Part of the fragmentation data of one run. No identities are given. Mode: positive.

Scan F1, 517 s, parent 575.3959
M/Z = 573.428,573.359,572.376,572.034,563.380,534.333,523.310,505.333,447.294,429.284,407.235,389.252,371.234,349.183,331.208,313.196,255.161,175.134,117.095,115.078,103.043,89.065
abundance = 28.1,32.9,26.7,21.2,53.9,21.5,20.6,67.1,88.1,19.2,21.2,100.0,17.3,39.8,38.8,23.5,24.4,30.0,28.9,21.9,18.7,18.3

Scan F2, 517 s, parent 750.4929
M/Z = 750.494,748.820,748.491,748.157,747.819,747.485,723.452,665.407,607.367,549.320,505.336,447.293,433.244,389.254,313.202,233.176,186.128,175.136,157.124,157.107,117.096,103.043
abundance = 100.0,2.3,7.1,8.2,15.1,15.1,2.7,2.8,3.2,3.5,4.1,2.8,2.9,4.9,2.5,4.0,2.4,6.1,2.3,4.1,7.5,2.5

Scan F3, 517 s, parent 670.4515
M/Z = 670.456,668.742,668.072,621.414,614.741,610.406,610.077,563.376,505.333,448.306,447.290,389.252,331.211,313.201,291.218,233.179,186.129,175.137,157.108,117.095,115.080,99.087
abundance = 100.0,2.3,2.1,3.7,2.0,3.6,3.1,3.9,6.6,2.2,7.0,8.4,3.6,3.1,2.1,4.2,4.2,4.6,2.7,6.3,2.3,3.0

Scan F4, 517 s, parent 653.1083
M/Z = 651.419,650.755,650.415,650.084,641.369,621.424,595.743,595.380,583.326,563.369,505.340,447.291,389.249,331.214,233.175,221.146,177.116,175.138,133.090,117.095,89.065,87.049
abundance = 27.1,18.3,28.8,49.9,18.3,27.1,24.9,17.3,23.9,21.2,22.6,42.2,33.3,27.0,29.3,17.6,39.7,63.8,66.2,100.0,18.4,26.8

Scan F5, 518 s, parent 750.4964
M/Z = 750.495,748.827,748.487,748.156,747.820,747.485,723.460,665.410,607.366,549.321,505.327,447.296,433.242,389.254,313.203,186.126,175.136,157.128,157.110,117.096,115.080,103.045
abundance = 100.0,2.2,6.0,10.3,13.3,12.9,2.3,3.8,2.2,2.6,2.6,4.1,2.8,3.0,2.2,3.9,5.8,2.7,2.2,7.8,3.4,2.7

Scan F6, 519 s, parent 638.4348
M/Z = 636.080,635.908,635.744,635.400,597.345,563.373,539.302,505.336,447.289,389.251,331.215,233.178,221.143,177.115,175.136,157.125,157.109,133.090,117.095,99.084,89.065,87.049
abundance = 25.2,25.2,32.2,39.2,29.0,51.1,32.0,50.9,68.1,62.5,32.2,31.7,24.9,34.0,35.4,44.1,27.1,64.7,100.0,38.4,42.8,45.2

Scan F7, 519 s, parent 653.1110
M/Z = 650.423,650.086,641.371,621.425,595.726,595.401,593.373,563.377,525.287,506.314,505.337,477.292,448.267,447.297,389.256,331.209,233.180,175.139,157.126,133.092,117.096,115.080
abundance = 32.4,50.1,36.8,28.3,26.4,33.0,22.4,42.5,23.4,20.5,23.0,32.4,21.9,41.9,57.4,28.0,48.1,34.9,34.5,34.8,100.0,26.7

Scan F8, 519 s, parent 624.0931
M/Z = 622.030,621.414,621.070,620.743,607.402,553.325,535.348,505.341,447.294,440.248,389.252,371.243,331.209,313.208,233.181,177.115,175.135,157.127,133.089,117.095,99.085,89.065
abundance = 100.0,59.2,49.5,35.1,24.5,29.1,30.2,30.0,45.5,28.0,48.3,33.2,31.5,28.6,29.2,26.6,78.5,30.8,50.1,76.8,41.4,24.2

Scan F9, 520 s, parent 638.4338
M/Z = 635.073,621.419,563.377,542.337,539.305,505.332,481.266,447.290,426.253,397.232,390.255,389.255,371.243,313.200,233.178,175.137,133.090,117.095,115.080,99.085,89.065,87.050
abundance = 26.7,61.6,57.4,26.0,30.9,87.0,37.4,69.7,27.8,24.7,35.3,62.6,42.0,48.5,48.4,67.3,44.7,100.0,44.3,46.4,27.1,33.2

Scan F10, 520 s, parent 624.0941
M/Z = 622.032,621.414,621.066,620.737,611.361,563.377,553.327,549.350,505.339,491.315,448.297,447.293,437.238,389.253,331.213,313.200,177.119,175.138,157.126,133.092,117.096,89.067
abundance = 100.0,56.6,31.4,31.9,33.5,25.7,25.9,25.2,57.2,22.5,28.8,48.0,27.1,60.6,23.3,35.3,40.4,47.3,29.1,50.5,70.7,45.4

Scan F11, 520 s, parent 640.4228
M/Z = 640.421,637.683,637.414,621.420,600.382,597.347,564.385,563.376,539.301,505.333,484.296,447.295,397.235,389.255,331.213,313.201,175.136,166.094,144.083,133.090,117.096,89.066
abundance = 100.0,5.7,6.8,6.3,5.2,7.2,5.1,10.5,7.3,8.9,5.2,15.9,5.2,10.9,6.1,5.9,11.3,5.6,5.7,7.5,15.4,6.3

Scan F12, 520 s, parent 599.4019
M/Z = 597.384,597.062,596.726,596.394,596.061,595.330,563.377,512.315,505.331,483.287,454.272,448.298,447.296,389.251,371.244,363.165,331.210,313.203,233.176,175.137,117.096,87.049
abundance = 12.5,25.1,38.3,100.0,57.4,12.1,9.7,10.2,16.9,15.2,8.9,9.4,15.7,17.6,9.1,11.3,9.4,12.0,10.5,28.2,22.4,20.6

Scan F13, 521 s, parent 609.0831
M/Z = 606.396,606.062,567.338,563.377,505.341,491.323,451.248,447.296,393.218,389.253,371.238,331.213,313.203,233.179,177.117,175.139,157.129,133.090,117.096,115.079,89.064,87.049
abundance = 36.5,51.4,36.6,50.2,53.6,26.0,32.1,84.9,35.1,55.9,33.3,28.0,34.6,32.4,29.1,63.1,37.1,83.3,100.0,49.2,31.3,55.4

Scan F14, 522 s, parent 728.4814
M/Z = 728.482,703.794,699.976,699.474,679.442,563.341,505.298,447.294,447.259,389.254,389.218,313.197,233.179,186.129,175.137,157.126,157.106,133.091,117.095,117.059,115.080,87.050
abundance = 100.0,2.7,2.8,2.5,2.3,3.2,2.9,4.3,2.4,4.4,4.4,3.0,2.8,2.5,4.3,2.7,3.3,3.1,7.9,2.6,3.2,2.7

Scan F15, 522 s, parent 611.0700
M/Z = 611.069,609.372,609.032,608.376,608.044,563.379,505.330,451.253,447.292,440.280,393.215,389.253,371.242,331.210,313.202,233.180,177.114,175.137,133.090,117.096,115.081,99.086
abundance = 100.0,8.7,4.5,6.4,5.4,10.6,10.5,4.3,11.9,5.4,7.0,14.6,5.6,9.7,5.4,4.4,6.2,10.0,4.4,16.8,6.4,4.9

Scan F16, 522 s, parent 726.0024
M/Z = 723.468,723.126,722.491,703.463,699.485,679.424,505.300,447.293,447.262,389.255,389.213,233.178,186.128,186.108,175.137,157.127,117.096,117.060,115.080,108.092,99.087,87.050
abundance = 24.1,26.5,28.6,27.3,24.2,37.1,32.9,50.4,44.4,40.5,31.5,37.6,29.4,22.7,97.0,33.2,100.0,55.9,39.6,30.8,29.5,37.8

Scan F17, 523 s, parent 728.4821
M/Z = 728.481,703.794,703.465,699.483,621.395,563.373,505.303,447.296,447.261,389.247,331.210,313.203,233.176,186.128,175.136,157.127,157.107,133.092,117.096,117.060,99.087,87.050
abundance = 100.0,2.3,2.8,2.9,3.5,3.7,3.5,3.4,4.3,4.4,2.0,2.4,3.9,3.8,4.8,2.7,2.2,2.4,9.5,2.9,3.2,2.1

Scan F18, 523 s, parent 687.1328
M/Z = 685.462,684.455,684.103,680.092,639.390,629.412,623.404,593.381,579.379,465.269,447.294,389.247,233.179,177.118,175.138,157.126,144.081,133.090,117.095,99.085,89.065,87.050
abundance = 35.1,46.6,46.1,22.0,30.8,23.5,30.1,22.1,24.3,29.8,34.1,22.0,32.4,48.6,88.6,46.1,39.6,75.5,100.0,55.1,38.6,21.3

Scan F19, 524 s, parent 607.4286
M/Z = 605.727,605.388,604.412,585.373,567.339,563.375,505.335,451.252,447.294,411.250,393.207,390.254,389.257,371.239,331.211,313.200,175.138,157.127,144.082,117.096,115.081,87.048
abundance = 30.6,29.8,25.5,27.7,36.6,38.4,56.2,35.5,66.7,21.1,47.3,21.8,72.2,36.2,38.8,42.1,81.1,20.7,26.4,100.0,24.5,22.9

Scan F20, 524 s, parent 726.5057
M/Z = 723.496,703.795,699.990,699.483,679.419,621.401,563.370,563.341,505.333,505.294,447.295,389.255,389.217,313.197,233.179,215.145,186.129,175.137,157.123,117.096,115.080,99.084
abundance = 17.6,18.0,25.6,22.5,18.7,19.8,22.3,19.2,23.2,27.3,49.7,29.9,22.4,15.6,22.0,16.9,28.6,64.8,27.1,100.0,22.3,16.8

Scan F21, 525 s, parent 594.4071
M/Z = 592.386,592.139,591.726,591.381,581.359,563.372,523.312,505.331,448.305,447.289,407.225,389.249,371.239,349.185,331.210,177.117,175.138,157.128,133.089,117.095,99.084,87.048
abundance = 23.1,20.7,20.5,37.0,26.9,54.2,30.6,72.3,26.3,74.0,30.1,100.0,34.0,44.6,31.2,24.0,55.7,23.2,38.1,90.7,22.0,20.2

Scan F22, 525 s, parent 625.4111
M/Z = 625.409,623.705,623.393,623.029,622.034,621.418,612.367,611.363,563.380,505.331,495.278,462.283,448.302,447.297,437.235,433.260,389.247,331.211,175.136,133.090,117.096,115.082
abundance = 100.0,19.1,8.8,6.8,19.3,9.8,6.3,8.4,8.3,9.0,10.6,6.6,7.0,21.1,8.7,6.0,12.1,9.2,11.9,8.5,20.6,6.2

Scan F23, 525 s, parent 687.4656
M/Z = 685.455,684.957,684.450,681.433,679.758,679.467,651.438,629.759,629.420,623.399,621.416,505.335,389.252,233.178,177.116,175.137,157.128,133.090,117.095,99.086,89.064,87.049
abundance = 19.6,14.7,20.7,18.6,14.6,18.3,16.0,17.0,23.7,16.7,17.4,20.4,24.7,24.8,39.9,45.3,28.0,32.6,100.0,31.3,22.8,20.1

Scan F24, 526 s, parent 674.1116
M/Z = 674.107,672.419,671.966,671.752,671.463,670.959,670.456,609.381,551.340,505.331,477.302,447.284,419.260,349.182,188.107,177.117,175.135,133.092,117.095,99.085,89.065,87.050
abundance = 100.0,6.9,15.1,10.3,41.1,97.5,51.2,6.7,6.9,6.0,6.4,6.0,6.3,6.8,6.0,10.0,12.6,13.5,12.2,8.0,6.9,7.1

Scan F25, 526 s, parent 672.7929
M/Z = 670.959,670.456,669.949,669.771,669.442,614.740,505.339,477.298,449.270,447.295,407.226,391.236,233.176,177.112,175.136,157.126,144.083,133.091,117.096,115.081,89.066,87.050
abundance = 70.5,100.0,13.1,6.3,15.0,3.7,6.4,4.0,4.2,4.4,3.8,3.7,5.1,4.4,10.9,4.1,3.9,6.8,12.6,6.1,6.3,4.2

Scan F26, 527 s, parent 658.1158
M/Z = 655.438,655.089,654.759,637.427,600.074,565.356,563.373,535.349,505.331,463.286,447.296,419.264,389.252,233.178,177.114,175.137,133.091,117.096,115.080,99.086,89.065,87.049
abundance = 27.7,39.4,37.7,27.8,24.6,21.3,21.4,29.2,26.0,23.8,27.4,20.9,29.9,34.5,23.2,53.2,61.3,100.0,35.6,23.4,30.5,30.6

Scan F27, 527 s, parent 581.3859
M/Z = 581.383,579.030,563.373,537.326,505.340,479.287,447.293,421.241,389.252,371.245,367.223,363.199,331.213,313.198,305.162,299.141,175.137,157.127,133.090,117.095,99.088,87.048
abundance = 100.0,5.4,5.0,4.7,11.3,4.8,9.0,4.6,13.8,4.6,4.4,5.4,5.7,7.1,4.8,70.2,7.8,4.6,6.4,12.5,5.5,4.5

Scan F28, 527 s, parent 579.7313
M/Z = 577.035,576.360,563.383,505.335,483.327,454.288,448.298,447.294,425.259,421.245,396.240,389.252,371.248,363.199,331.213,313.202,305.162,299.139,175.136,157.108,117.096,87.050
abundance = 31.2,21.7,40.8,65.9,20.1,19.7,25.1,100.0,27.1,56.3,20.7,66.6,44.5,28.7,50.2,24.0,40.5,50.1,39.5,22.5,71.4,43.1

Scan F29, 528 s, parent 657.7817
M/Z = 655.433,655.401,654.754,654.412,637.416,621.422,535.342,505.333,493.299,447.292,419.260,389.253,363.200,233.180,177.116,175.138,133.090,117.097,115.080,99.085,89.065,87.051
abundance = 47.1,24.9,35.4,31.6,25.0,26.6,29.2,22.3,26.5,50.8,27.0,39.2,27.2,51.4,35.8,64.1,79.0,100.0,46.3,21.7,34.5,32.5

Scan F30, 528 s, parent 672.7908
M/Z = 670.960,670.457,669.960,669.769,669.445,641.378,623.402,565.351,563.376,535.340,505.331,477.290,447.297,389.256,177.117,175.137,157.126,133.091,117.095,115.079,99.084,89.065
abundance = 69.6,100.0,13.9,7.9,14.3,5.9,6.2,5.8,5.5,5.6,9.5,6.2,9.3,8.1,5.8,13.2,8.7,7.6,23.8,6.1,9.3,6.3

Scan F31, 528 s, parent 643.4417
M/Z = 641.426,641.095,640.759,640.419,640.084,595.369,593.391,563.378,505.337,493.304,463.288,451.220,447.290,435.258,349.185,177.116,175.136,157.127,133.091,117.096,99.084,89.067
abundance = 34.6,34.4,39.2,100.0,54.8,23.0,20.4,24.3,25.4,20.3,22.6,19.5,23.1,24.3,23.8,31.8,48.2,35.0,46.9,89.7,19.8,36.7

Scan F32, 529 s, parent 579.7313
M/Z = 576.715,576.372,570.369,563.374,505.331,454.288,447.295,425.267,421.244,389.253,363.203,331.211,313.200,299.144,255.162,233.177,175.135,157.111,133.088,117.096,99.086,89.065
abundance = 44.3,49.1,43.1,50.6,47.9,49.1,65.6,41.0,39.5,100.0,59.6,54.8,56.9,96.1,38.0,41.6,45.5,37.7,43.4,97.9,46.1,38.9

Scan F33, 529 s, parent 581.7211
M/Z = 581.716,579.024,563.378,541.350,537.329,506.342,505.334,454.292,448.301,447.293,425.263,389.255,371.243,367.218,331.211,313.198,305.163,300.146,299.142,255.158,133.091,117.096
abundance = 79.7,4.4,5.8,4.3,4.3,3.6,11.7,6.2,4.5,10.2,3.5,18.3,6.0,4.4,6.0,8.3,4.1,8.8,100.0,4.5,5.5,18.3

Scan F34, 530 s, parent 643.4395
M/Z = 641.930,640.421,637.405,521.324,505.331,491.320,447.296,437.246,433.280,405.248,389.252,349.187,331.213,177.116,175.137,144.081,133.090,117.095,115.080,99.086,89.066,87.049
abundance = 34.3,48.6,24.4,23.7,47.8,28.9,60.0,24.5,22.9,23.7,37.3,23.9,35.3,31.2,50.0,33.5,67.5,100.0,23.4,56.1,32.2,36.8

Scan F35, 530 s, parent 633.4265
M/Z = 631.405,631.086,630.961,630.752,630.418,630.081,621.414,581.319,564.379,563.380,505.334,447.290,445.274,389.257,389.216,313.203,175.137,133.089,117.094,115.079,99.085,87.049
abundance = 8.7,29.2,4.0,61.0,100.0,70.7,3.9,4.3,4.3,5.6,6.2,12.4,3.9,7.6,4.4,7.6,10.6,5.8,13.0,4.8,4.4,3.7

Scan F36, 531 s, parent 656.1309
M/Z = 654.421,654.092,630.420,597.352,563.379,506.337,505.338,481.262,455.278,447.295,433.273,397.235,389.253,331.210,313.200,177.119,175.138,133.090,117.095,115.081,99.085,89.063
abundance = 77.4,60.7,64.9,42.3,52.7,32.0,59.5,37.3,33.0,66.6,30.1,35.4,61.7,46.4,29.4,33.1,76.6,41.0,100.0,49.9,46.9,34.1

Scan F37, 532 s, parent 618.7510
M/Z = 617.081,616.739,616.410,616.073,615.740,615.407,570.356,563.382,505.334,447.296,421.203,389.252,363.166,233.181,177.116,175.137,157.107,117.096,108.092,99.086,89.065,87.049
abundance = 5.4,9.1,24.0,68.8,100.0,91.1,5.0,10.8,17.1,24.6,5.2,13.9,5.9,9.4,5.6,10.3,5.4,19.5,7.3,5.5,7.6,8.3

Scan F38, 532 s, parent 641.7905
M/Z = 640.086,639.413,638.713,621.421,611.362,563.377,549.350,505.338,447.290,437.235,433.270,389.254,331.214,313.209,233.179,177.117,175.137,157.125,144.082,133.090,117.096,87.050
abundance = 48.7,70.8,55.0,59.4,37.6,48.2,39.2,48.7,72.7,33.9,35.5,100.0,38.7,33.5,41.4,54.7,58.3,29.1,53.6,59.8,78.5,29.3

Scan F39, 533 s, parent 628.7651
M/Z = 625.389,621.422,567.338,563.372,505.336,447.295,393.213,389.252,371.103,356.072,355.071,331.213,299.063,285.011,225.045,223.067,177.115,175.137,133.090,117.095,115.080,89.063
abundance = 38.9,36.1,31.3,35.5,57.2,52.1,28.7,63.7,26.4,26.4,100.0,31.8,57.4,36.5,25.6,47.1,24.8,51.3,28.7,76.6,36.4,25.7

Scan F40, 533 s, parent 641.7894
M/Z = 640.084,639.749,639.411,611.365,563.376,553.324,520.321,505.337,495.280,462.281,447.293,433.269,389.250,331.212,313.200,233.176,177.115,175.135,157.127,133.091,117.096,89.065
abundance = 59.2,86.4,85.5,36.1,56.2,30.6,32.8,63.6,40.5,32.3,100.0,30.0,65.2,31.9,30.7,28.3,30.0,57.9,30.4,71.1,95.7,33.9

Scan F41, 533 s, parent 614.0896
M/Z = 612.390,611.896,611.743,611.391,611.059,610.733,581.352,563.378,535.345,505.332,447.287,433.281,407.223,389.253,355.072,233.180,175.137,157.125,133.090,117.096,99.084,87.049
abundance = 22.4,31.4,13.0,100.0,13.9,13.7,13.7,18.7,14.5,18.6,23.9,13.6,12.5,23.4,14.5,22.9,32.3,17.6,21.0,33.2,14.0,16.0

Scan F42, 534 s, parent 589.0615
M/Z = 587.047,586.720,586.386,586.051,563.372,507.318,507.275,505.335,497.305,449.238,447.297,439.758,389.254,313.205,301.157,300.144,299.140,117.096,115.079,103.045,89.066,87.051
abundance = 12.4,21.4,26.8,35.7,11.2,11.8,13.6,14.3,11.1,13.2,19.9,16.1,35.0,10.0,52.0,66.3,100.0,22.2,10.7,14.8,10.3,10.2

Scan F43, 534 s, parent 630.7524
M/Z = 630.749,628.905,628.402,625.378,621.414,505.334,447.290,393.214,389.257,382.233,371.104,359.030,356.074,355.073,299.063,285.012,225.047,224.069,223.067,175.139,133.092,117.097
abundance = 100.0,9.7,15.0,12.2,9.4,16.1,21.5,10.0,17.6,9.5,10.7,15.9,17.4,56.9,27.1,23.6,19.3,10.4,32.2,10.5,9.4,19.1

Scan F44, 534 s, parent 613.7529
M/Z = 611.892,611.392,610.734,581.347,563.375,523.311,505.332,465.264,447.289,407.231,389.253,349.186,331.208,313.202,233.176,175.137,157.126,133.092,117.095,99.085,89.065,87.049
abundance = 91.2,100.0,33.2,29.4,31.3,26.2,61.2,23.9,58.8,28.2,51.6,37.2,25.0,35.8,35.8,42.3,37.3,37.0,91.7,32.2,29.9,32.1

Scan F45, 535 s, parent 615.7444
M/Z = 615.742,612.724,581.357,563.373,523.312,505.330,447.289,418.252,389.251,371.235,349.183,331.212,313.202,233.178,177.118,175.136,157.126,133.091,117.095,115.080,99.085,81.034
abundance = 100.0,4.4,4.4,7.9,3.6,10.9,12.4,4.1,8.8,4.4,6.3,6.7,5.3,5.3,3.7,9.2,3.8,4.3,12.0,3.8,6.8,3.6

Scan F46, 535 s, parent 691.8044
M/Z = 689.445,689.120,688.778,679.457,621.419,565.357,563.375,505.329,479.285,447.290,419.261,391.230,389.250,371.245,233.179,177.115,175.137,157.127,133.091,117.095,115.080,99.085
abundance = 56.8,50.0,42.4,33.7,31.4,25.8,45.3,60.3,21.4,38.7,23.2,25.9,49.2,26.9,40.9,42.6,88.5,40.4,63.1,100.0,52.1,35.1

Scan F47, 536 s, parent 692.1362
M/Z = 689.450,689.115,653.411,637.416,593.391,563.377,505.335,447.292,419.259,393.212,389.254,363.202,233.178,177.116,175.138,157.126,133.090,117.096,115.081,99.085,89.065,87.050
abundance = 27.2,31.6,23.9,25.1,23.2,37.5,37.4,44.9,20.8,22.5,29.3,24.2,41.6,35.9,50.6,29.8,68.6,100.0,37.4,55.9,28.2,22.8

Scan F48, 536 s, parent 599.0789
M/Z = 596.387,596.056,595.359,563.378,505.332,483.311,461.288,447.297,421.241,389.250,371.240,363.201,331.216,305.159,233.181,175.137,157.109,144.082,133.091,117.095,115.080,89.066
abundance = 40.5,41.1,30.7,32.7,44.3,20.2,26.2,54.6,19.9,74.0,19.5,27.1,42.4,29.6,30.9,48.6,21.6,22.4,36.7,100.0,22.2,19.4

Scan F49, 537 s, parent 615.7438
M/Z = 615.743,612.721,581.355,563.374,523.312,505.334,476.295,448.290,447.290,407.229,390.255,389.251,371.241,349.184,331.211,313.203,175.137,133.090,117.095,115.080,99.084,89.065
abundance = 100.0,4.1,4.5,10.0,4.6,18.8,4.5,4.8,14.4,4.1,4.2,14.6,4.0,6.1,5.8,7.6,7.7,7.1,15.4,4.7,4.9,4.1

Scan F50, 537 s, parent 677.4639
M/Z = 674.775,674.448,674.110,667.427,623.404,595.365,563.371,551.350,505.334,447.288,391.226,233.177,177.115,175.138,173.102,157.127,133.091,117.096,115.081,99.085,89.067,87.049
abundance = 38.9,61.1,70.8,35.8,47.1,30.6,34.4,30.3,36.1,31.5,34.6,56.1,71.8,77.1,44.0,60.4,97.4,100.0,59.9,41.5,38.7,46.9

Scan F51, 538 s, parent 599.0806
M/Z = 596.383,596.063,595.371,563.378,537.323,512.324,505.340,447.293,421.244,389.255,363.201,331.214,313.201,305.159,233.177,177.114,175.136,157.127,133.092,117.096,115.077,99.086
abundance = 32.3,31.0,39.8,37.5,26.9,21.4,52.5,82.7,22.4,61.0,21.2,26.1,34.8,31.6,29.4,22.7,55.1,21.9,34.3,100.0,29.6,23.1

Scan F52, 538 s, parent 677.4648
M/Z = 675.107,674.775,674.442,653.409,651.422,623.394,595.359,565.357,549.361,535.354,507.318,505.332,377.217,233.178,177.117,175.137,157.128,133.090,117.096,115.078,99.087,89.064
abundance = 25.7,27.5,62.5,26.7,25.6,27.1,24.7,23.6,26.6,24.2,23.9,25.2,27.1,37.2,27.2,45.2,39.6,52.7,100.0,40.8,38.9,35.5

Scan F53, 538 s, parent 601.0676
M/Z = 601.066,595.368,563.377,541.348,537.323,506.340,505.336,503.320,479.289,454.287,447.295,425.261,421.242,389.253,371.241,331.213,313.200,177.116,175.136,157.128,117.096,89.064
abundance = 100.0,8.6,7.8,3.9,4.0,5.4,9.8,3.9,5.1,5.3,14.1,3.8,3.8,16.0,4.5,5.7,7.0,4.4,4.5,7.0,8.4,4.6

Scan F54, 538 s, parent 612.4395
M/Z = 610.731,610.397,610.057,581.357,563.370,523.313,505.331,447.295,407.228,389.249,371.243,349.188,331.209,313.201,175.138,157.124,157.108,133.090,117.096,115.080,89.065,87.051
abundance = 55.0,100.0,73.4,23.8,37.8,15.1,32.9,46.3,13.0,46.1,16.1,23.4,24.3,27.3,41.6,15.2,15.0,18.0,36.1,17.3,14.1,14.2

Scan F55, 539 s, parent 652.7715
M/Z = 650.758,650.426,650.098,649.763,649.429,630.423,630.083,563.380,505.328,447.296,389.254,371.240,349.184,331.209,233.182,175.138,157.127,133.090,117.095,115.080,103.043,87.049
abundance = 12.6,33.7,69.7,100.0,81.7,20.3,13.6,17.7,13.5,21.8,20.4,11.4,12.4,10.9,12.7,29.3,15.1,17.6,38.1,16.5,13.5,13.4

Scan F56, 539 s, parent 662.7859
M/Z = 660.101,659.767,659.431,653.412,637.403,621.423,563.375,551.343,521.332,505.328,449.275,447.290,433.271,391.228,389.245,175.137,157.126,133.091,117.096,115.080,99.086,89.064
abundance = 47.1,67.9,58.7,26.0,28.4,38.1,32.4,27.9,25.4,37.0,25.5,44.9,27.2,25.9,35.3,83.7,29.4,80.0,100.0,50.4,66.4,43.9

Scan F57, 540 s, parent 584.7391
M/Z = 582.367,581.721,563.378,551.343,505.336,447.295,435.259,433.276,432.279,389.253,374.231,371.241,331.214,319.179,313.201,301.158,299.144,261.132,233.180,175.137,117.096,99.084
abundance = 38.4,20.1,32.1,18.8,42.6,62.3,25.2,18.2,22.9,58.2,15.8,16.4,15.0,21.6,37.0,100.0,81.2,17.2,16.0,49.6,44.9,15.1

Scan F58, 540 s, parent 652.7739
M/Z = 651.096,650.757,650.433,650.095,649.762,649.431,621.413,563.376,505.336,447.290,447.257,389.249,380.250,331.214,233.175,177.115,175.136,157.127,133.093,117.095,115.080,87.051
abundance = 3.8,15.5,31.6,69.5,100.0,69.2,5.1,6.4,9.7,7.4,4.1,8.3,5.2,4.0,8.0,7.0,13.4,5.3,9.3,15.7,5.2,3.9

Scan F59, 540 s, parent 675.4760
M/Z = 673.425,655.383,649.771,621.422,563.374,505.333,491.310,447.296,433.279,419.266,389.247,331.211,233.177,177.117,175.139,157.128,144.081,133.090,117.096,115.080,89.066,87.049
abundance = 52.0,49.9,47.4,40.6,67.4,55.7,36.3,62.1,40.0,39.2,56.5,44.5,71.1,48.9,66.0,65.8,53.8,96.1,100.0,54.4,53.6,46.4

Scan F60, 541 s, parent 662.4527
M/Z = 660.100,659.770,659.702,659.424,651.432,637.414,609.381,563.373,549.358,477.303,463.295,447.290,389.251,177.118,175.138,157.127,144.082,133.090,117.094,99.085,89.065,87.051
abundance = 32.0,46.4,27.8,52.3,31.5,30.8,32.1,47.2,29.8,31.4,34.5,84.0,37.1,34.0,100.0,51.8,51.7,98.9,73.0,43.4,35.0,31.0

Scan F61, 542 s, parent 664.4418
M/Z = 664.439,662.082,661.751,621.414,609.405,607.398,563.369,505.333,491.305,447.293,405.254,393.211,389.254,177.117,175.137,166.094,133.089,117.095,115.080,99.085,89.066,87.051
abundance = 100.0,3.9,5.8,5.5,5.6,3.9,6.0,5.8,4.8,8.0,4.2,4.5,6.5,5.7,9.2,4.5,7.9,8.8,4.1,5.0,4.9,4.2

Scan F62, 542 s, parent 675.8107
M/Z = 674.206,674.103,673.767,673.440,672.731,655.389,649.758,621.424,597.344,563.374,505.334,484.294,481.264,447.293,389.247,175.136,166.095,157.126,144.082,133.090,117.095,115.079
abundance = 30.6,75.0,95.4,100.0,34.0,42.4,31.3,45.2,25.5,50.0,54.8,29.0,27.3,51.4,50.0,78.7,27.5,41.8,31.2,34.0,90.1,37.2

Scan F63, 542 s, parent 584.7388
M/Z = 582.371,581.373,563.367,551.338,505.332,490.818,490.312,461.297,447.293,435.255,403.261,389.254,377.214,331.211,319.176,313.201,301.159,299.144,175.134,133.089,117.095,99.085
abundance = 54.5,31.9,37.5,34.3,43.6,23.2,32.8,57.2,60.8,26.0,24.3,89.4,30.6,41.3,23.6,27.0,89.2,67.2,23.8,33.0,100.0,37.9

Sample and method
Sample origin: Mus musculus
MS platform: impact
Infection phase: post
Time: day 3 post-infection
Health: Chagas disease (infected)
Treatment: Trypanosoma cruzi infection (CL+Luc)
Extract: 50% methanol
Method: LC-MS C18 positive ESI, maXis Impact
Latitude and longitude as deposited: 32.84 N, 117.26 W
Material: feces
